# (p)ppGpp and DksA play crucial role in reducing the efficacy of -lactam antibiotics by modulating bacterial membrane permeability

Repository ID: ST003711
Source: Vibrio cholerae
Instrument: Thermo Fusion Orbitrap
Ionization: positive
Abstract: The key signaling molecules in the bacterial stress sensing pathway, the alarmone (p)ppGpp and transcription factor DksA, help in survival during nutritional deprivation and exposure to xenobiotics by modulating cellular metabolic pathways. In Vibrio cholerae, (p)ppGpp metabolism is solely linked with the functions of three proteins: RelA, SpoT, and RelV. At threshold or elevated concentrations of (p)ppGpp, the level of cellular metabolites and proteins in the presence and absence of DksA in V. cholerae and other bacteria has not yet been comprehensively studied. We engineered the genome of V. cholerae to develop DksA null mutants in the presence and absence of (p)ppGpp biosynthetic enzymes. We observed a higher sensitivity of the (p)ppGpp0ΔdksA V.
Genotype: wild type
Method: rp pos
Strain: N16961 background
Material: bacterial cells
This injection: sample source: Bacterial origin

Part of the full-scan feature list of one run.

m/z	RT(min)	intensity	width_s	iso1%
84.0809	1.31	9.6e3	74	-
227.1642	1.31	7.5e3	133	-
226.0975	1.31	5.4e3	12	-
159.9692	1.34	2.8e4	211	-
168.0656	1.34	2.1e4	12	-
246.0973	1.34	1.1e4	11	-
200.9724	1.34	8.6e3	18	-
362.9854	1.34	7.3e3	25	-
203.1278	1.34	5.6e3	18	-
259.2268	1.37	8.4e3	39	-
211.1329	1.37	8.2e3	129	-
149.0962	1.40	1.4e4	191	-
113.9638	1.40	1.2e4	161	-
148.0427	1.40	1.1e4	9	-
100.0394	1.40	9.1e3	244	-
177.1274	1.40	6.3e3	41	-
116.0165	1.40	5.8e3	14	-
142.1672	1.40	5.8e3	23	-
218.1833	1.40	5.7e3	21	-
131.0340	1.43	3.3e4	11	-
104.0530	1.43	3.3e4	9	-
232.9969	1.43	1.1e4	9	-
172.0403	1.43	7.6e3	7	-
173.0797	1.43	7.1e3	76	-
205.9875	1.43	5.7e3	19	-
140.0319	1.46	9.3e3	16	-
206.1023	1.46	7.6e3	19	-
83.0493	1.46	7.0e3	11	-
365.0686	1.49	4.6e4	28	-
680.1105	1.49	1.0e4	28	-
365.0625	1.49	6.5e3	18	-
448.0178	1.49	6.0e3	11	-
386.0473	1.52	2.4e4	25	-
198.0373	1.52	2.2e4	11	-
375.0952	1.52	1.7e4	179	-
213.1486	1.52	9.2e3	46	-
115.0503	1.52	6.8e3	142	-
207.2107	1.55	6.4e3	21	-
175.0965	1.55	5.5e3	11	-
205.0707	1.57	3.0e4	11	-
187.0601	1.57	1.5e4	9	-
79.0544	1.57	1.2e4	219	-
115.0389	1.57	1.1e4	14	-
224.0778	1.57	9.4e3	11	-
141.0139	1.57	7.0e3	44	-
96.0890	1.57	5.9e3	39	-
130.9653	1.60	4.5e4	379	-
138.0429	1.60	2.7e4	9	-
205.1183	1.60	1.4e4	11	-
126.0550	1.60	1.3e4	345	-
218.2196	1.60	1.2e4	211	-
239.0950	1.60	1.1e4	203	-
125.1326	1.60	1.0e4	235	-
172.1413	1.60	7.1e3	117	-
430.0887	1.60	6.4e3	12	-
145.0972	1.60	5.9e3	35	-
257.2111	1.60	5.4e3	51	-
175.0017	1.63	2.5e4	9	-
298.1147	1.63	1.9e4	7	-
292.9590	1.63	1.8e4	12	-
256.2352	1.63	1.5e4	533	-
139.0027	1.63	1.4e4	12	-
71.0493	1.63	1.3e4	239	-
157.0132	1.63	1.3e4	12	-
100.0839	1.63	1.2e4	195	-
224.1142	1.63	1.1e4	9	-
253.2526	1.63	9.8e3	202	-
197.1149	1.63	7.2e3	23	-
197.1173	1.63	5.9e3	18	-
235.1904	1.63	5.3e3	16	-
129.0183	1.66	4.5e4	14	-
291.9513	1.66	2.5e4	12	-
193.0343	1.66	1.9e4	12	-
281.0512	1.66	1.7e4	203	-
262.9979	1.66	1.5e4	11	-
299.2945	1.66	1.5e4	182	-
236.9982	1.66	1.3e4	12	-
176.9706	1.66	8.9e3	151	-
225.1837	1.66	6.8e3	37	-
104.0343	1.66	6.2e3	30	-
151.9746	1.66	5.8e3	28	-
276.9867	1.69	3.2e4	12	-
175.0238	1.69	2.7e4	12	-
147.0289	1.69	2.7e4	12	-
407.0435	1.69	6.2e3	7	-
247.1289	1.72	1.7e4	11	-
138.0550	1.72	8.5e3	44	-
261.0092	1.72	7.7e3	11	-
165.1387	1.72	7.0e3	60	-
141.0911	1.75	2.2e4	78	-
193.1223	1.75	1.1e4	99	-
203.1066	1.75	7.3e3	43	-
250.2013	1.75	7.1e3	34	-
392.2877	1.75	6.8e3	27	-
344.0912	1.75	6.7e3	11	-
81.0529	1.75	4.8e3	14	-
163.0182	1.78	1.4e4	179	-
163.9650	1.78	5.6e3	16	-
104.0707	1.78	5.5e3	30	-
125.9611	1.78	5.2e3	16	-
122.9295	1.78	4.8e3	14	-
151.0754	1.81	1.7e4	207	-
258.2509	1.81	1.1e4	165	-
182.9852	1.81	7.9e3	27	-
332.2796	1.81	7.8e3	11	-
331.2844	1.81	6.7e3	37	-
455.4073	1.81	5.4e3	14	-
236.2091	1.81	5.1e3	11	-
152.0319	1.84	3.4e4	11	-
246.1449	1.84	7.0e3	12	-
208.1777	1.84	6.5e3	53	-
241.2527	1.84	5.2e3	19	-
102.0631	1.84	5.1e3	11	-
149.0449	1.87	1.3e4	152	-
259.1904	1.87	6.3e3	14	-
144.1019	1.87	5.9e3	16	-
188.0918	1.87	5.6e3	27	-
290.1347	1.90	1.5e4	11	-
245.1132	1.90	1.2e4	14	-
332.1453	1.90	9.0e3	16	-
239.1490	1.90	6.7e3	39	-
143.0339	1.90	6.5e3	35	-
175.9606	1.90	6.3e3	14	-
115.0867	1.90	5.5e3	14	-
270.0138	1.93	2.5e4	9	-
280.0580	1.93	1.4e4	7	-
173.1536	1.93	1.2e4	170	-
129.0659	1.93	9.0e3	156	-
163.0390	1.93	8.7e3	57	-
218.1832	1.93	8.0e3	25	-
151.0088	1.93	7.1e3	25	-
97.0077	1.93	7.1e3	87	-
90.0632	1.93	6.9e3	53	-
112.0839	1.93	6.9e3	34	-
372.1057	1.96	4.4e4	23	-
119.0856	1.96	2.3e4	179	-
131.9505	1.96	1.0e4	386	-
299.1264	1.96	7.2e3	25	-
142.0863	1.96	6.3e3	19	-
164.1362	1.96	6.2e3	16	-
144.1100	1.96	5.8e3	11	-
173.0920	1.96	5.6e3	14	-
307.1123	1.96	5.3e3	14	-
241.2049	1.96	5.1e3	11	-
141.0910	1.99	2.3e4	25	-
211.2057	1.99	8.9e3	276	-
354.0575	1.99	8.6e3	14	-
259.1037	1.99	7.8e3	11	-
206.1984	1.99	5.9e3	21	-
233.1132	2.02	9.2e3	11	-
189.1121	2.02	9.1e3	156	-
147.9657	2.02	8.3e3	122	-
242.2196	2.02	6.8e3	12	-
468.1020	2.02	5.9e3	7	-
394.3471	2.02	5.0e3	12	-
167.0554	2.05	1.6e4	182	-
187.0965	2.08	8.5e3	82	-
332.2796	2.08	7.0e3	55	-
158.0029	2.08	5.6e3	20	-
163.0754	2.08	5.5e3	30	-
139.9633	2.08	5.0e3	11	-
197.1157	2.08	5.0e3	16	-
132.9983	2.11	1.9e4	133	-
139.0503	2.11	1.7e4	14	-
464.1431	2.11	1.6e4	406	-
103.0391	2.11	8.6e3	168	-
141.0659	2.11	7.8e3	149	-
179.1067	2.14	1.0e4	174	-
225.1831	2.14	7.7e3	122	-
521.1364	2.14	6.1e3	19	-
221.9821	2.14	6.1e3	21	-
327.0082	2.14	5.8e3	16	-
72.9373	2.14	5.2e3	14	-
202.9863	2.17	5.0e4	9	-
202.1802	2.17	4.9e4	16	13
141.0159	2.17	4.6e4	7	-
275.0075	2.17	4.2e4	7	-
217.1183	2.17	4.2e4	16	-
188.1156	2.17	3.8e4	18	24
286.0898	2.17	3.0e4	9	-
115.0391	2.17	2.7e4	11	-
290.9799	2.17	2.4e4	7	-
249.9771	2.17	2.4e4	7	-
207.0080	2.17	1.9e4	9	-
235.9614	2.17	1.7e4	7	-
208.9298	2.17	1.6e4	9	-
264.1078	2.17	1.6e4	12	-
162.9978	2.17	1.6e4	7	-
174.9914	2.17	1.5e4	9	-
221.0237	2.17	1.4e4	7	-
187.0087	2.17	1.4e4	11	-
279.0292	2.17	1.4e4	7	-
91.0391	2.17	1.2e4	209	-
119.0340	2.17	1.1e4	7	-
357.0669	2.17	1.1e4	165	-
329.0056	2.17	8.5e3	11	-
375.2240	2.17	8.1e3	9	-
249.0057	2.17	7.5e3	7	-
112.0758	2.17	6.4e3	55	-
70.0653	2.17	6.1e3	34	-
